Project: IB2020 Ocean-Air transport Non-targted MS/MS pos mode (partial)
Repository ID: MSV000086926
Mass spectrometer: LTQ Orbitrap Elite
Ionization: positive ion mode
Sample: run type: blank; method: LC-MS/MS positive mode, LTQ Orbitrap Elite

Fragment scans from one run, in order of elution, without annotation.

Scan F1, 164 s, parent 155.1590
91.0538	16
92.0600	28
121.0976	76
155.1586	100

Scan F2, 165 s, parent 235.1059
111.0532	16
131.9736	2
151.0385	46
229.9267	2
235.1055	100

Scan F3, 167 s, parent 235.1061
111.0532	17
131.9740	2
151.0386	48
229.9277	2
235.1056	100

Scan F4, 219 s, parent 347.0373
119.8591	5
121.0319	7
165.0939	6
183.8776	5
191.9036	5
223.7594	6
244.0263	86
251.0008	6
262.0391	11
267.6994	5
289.7563	6
305.9736	10
323.9806	100
341.9940	84

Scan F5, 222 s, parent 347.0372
54.8985	4
59.9405	4
67.0584	4
94.9346	4
130.1539	4
132.0451	4
202.0153	7
244.0258	95
251.0000	5
262.0344	4
272.2824	4
293.1043	5
298.8466	5
301.0038	10
303.8495	5
305.9702	8
323.9807	100
341.9933	82
344.2384	4

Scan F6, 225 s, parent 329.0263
282.9941	10
301.0047	100
319.0150	31
324.0197	12

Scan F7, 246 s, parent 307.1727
185.1362	100
186.1395	8
307.1727	76

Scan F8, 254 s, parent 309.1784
185.1359	26
186.1393	32
187.1415	32
277.1524	1
309.1781	100

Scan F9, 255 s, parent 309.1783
185.1360	28
186.1394	33
187.1416	34
277.1514	1
309.1781	100

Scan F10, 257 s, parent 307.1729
185.1363	100
186.1397	7
307.1729	85

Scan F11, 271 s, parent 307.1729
185.1359	100
307.1720	90

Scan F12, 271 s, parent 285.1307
51.0039	5
60.9592	5
81.9805	6
105.0277	5
139.0748	40
143.1854	7
174.1117	14
187.1473	30
189.1626	17
204.1746	9
205.1579	39
207.1744	10
222.1845	69
223.1674	6
224.2002	29
233.1539	10
251.1631	26
262.0442	18
268.1898	57
274.3386	6
285.1298	100

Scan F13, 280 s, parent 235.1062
111.0531	19
151.0385	50
235.1057	100

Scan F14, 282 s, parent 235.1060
111.0532	15
151.0386	46
235.1057	100

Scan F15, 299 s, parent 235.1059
111.0533	17
151.0386	50
235.1058	100

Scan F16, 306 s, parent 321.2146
54.9133	4
59.9952	4
64.9224	5
67.9990	4
69.0927	4
72.0229	4
78.8936	4
80.1097	4
86.9505	5
88.9817	5
152.0220	4
155.9202	5
165.1738	4
178.2083	4
199.1503	9
273.0212	5
288.1532	4
304.9932	4
321.2140	100

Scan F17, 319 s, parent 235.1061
111.0532	23
131.9736	2
151.0386	66
235.1058	100

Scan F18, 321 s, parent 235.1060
111.0533	25
151.0387	66
235.1058	100

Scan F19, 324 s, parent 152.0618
103.0540	1
127.0544	1
145.0647	2
146.0683	1
150.0470	1
152.0619	100

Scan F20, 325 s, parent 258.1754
167.0853	40
168.0885	77
169.0916	100

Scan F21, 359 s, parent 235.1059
111.0532	16
151.0385	48
181.8705	1
207.0545	2
229.9271	2
235.1055	100

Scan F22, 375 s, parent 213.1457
59.9466	2
64.0201	2
77.0804	2
79.9626	2
86.0329	2
152.0253	2
161.9117	2
176.0108	2
213.1452	100

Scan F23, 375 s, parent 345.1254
57.0535	7
72.0829	7
81.0181	21
103.8991	7
113.0079	9
124.0368	7
175.0319	7
180.0985	100
229.0732	45
266.9915	8
302.6936	8
345.1262	30

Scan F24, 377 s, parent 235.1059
111.0532	16
151.0386	44
235.1058	100

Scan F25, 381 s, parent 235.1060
111.0533	15
151.0387	51
235.1060	100

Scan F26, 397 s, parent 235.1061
111.0534	16
151.0388	48
207.0315	2
235.1059	100

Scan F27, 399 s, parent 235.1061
111.0534	18
151.0386	47
235.1060	100

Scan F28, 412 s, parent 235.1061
111.0532	15
151.0387	44
235.1059	100

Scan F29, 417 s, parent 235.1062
111.0532	17
151.0387	44
235.1059	100

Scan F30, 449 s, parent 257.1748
68.9720	81
133.0905	81
157.9267	86
162.8316	100
168.0889	93
225.2002	94
243.8866	90
